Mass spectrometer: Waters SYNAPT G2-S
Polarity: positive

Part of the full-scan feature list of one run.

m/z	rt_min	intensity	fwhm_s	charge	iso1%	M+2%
1050.620	7.77	1.3e3	16	-	-	-
1168.146	7.77	1.2e3	20	-	-	-
1169.956	7.77	1.1e3	19	-	-	-
1101.132	7.77	1.0e3	10	-	-	-
1168.971	7.77	1.0e3	6	-	-	-
984.534	7.79	1.8e3	9	-	-	-
1040.242	7.79	1.7e3	10	-	-	-
984.121	7.79	1.1e3	17	-	-	-
122.019	7.79	1.1e3	77	-	-	-
1169.066	7.82	2.2e3	8	-	-	-
984.909	7.82	1.7e3	19	-	-	-
1169.454	7.82	1.7e3	28	-	-	-
1101.378	7.82	1.6e3	11	-	-	-
984.758	7.82	1.4e3	12	-	-	-
1039.598	7.82	1.3e3	9	-	-	-
1169.350	7.82	1.2e3	10	-	-	-
1101.960	7.82	1.1e3	14	-	-	-
1098.663	7.82	1.1e3	14	-	-	-
1049.518	7.82	1.1e3	13	-	-	-
984.180	7.82	1.0e3	19	-	-	-
981.268	7.82	9.4e2	8	-	-	-
1100.600	7.84	2.2e3	20	-	-	-
1111.261	7.84	1.9e3	8	-	-	-
1111.316	7.84	1.3e3	9	-	-	-
163.075	7.84	1.3e3	7	-	-	-
1038.848	7.84	1.1e3	25	-	-	-
1168.764	7.84	1.0e3	15	-	-	-
985.223	7.84	9.6e2	9	-	-	-
1039.686	7.85	1.7e3	23	-	-	-
995.401	7.85	1.6e3	9	-	-	-
1050.751	7.85	1.1e3	31	-	-	-
1167.389	7.85	9.7e2	9	-	-	-
1112.203	7.87	1.7e3	27	-	-	-
1040.352	7.87	1.2e3	21	-	-	-
1180.716	7.87	9.9e2	10	-	-	-
1167.955	7.87	9.7e2	11	-	-	-
1101.673	7.89	1.6e3	20	-	-	-
995.550	7.89	1.5e3	4	-	-	-
983.645	7.89	1.3e3	18	-	-	-
1169.278	7.89	1.2e3	6	-	-	-
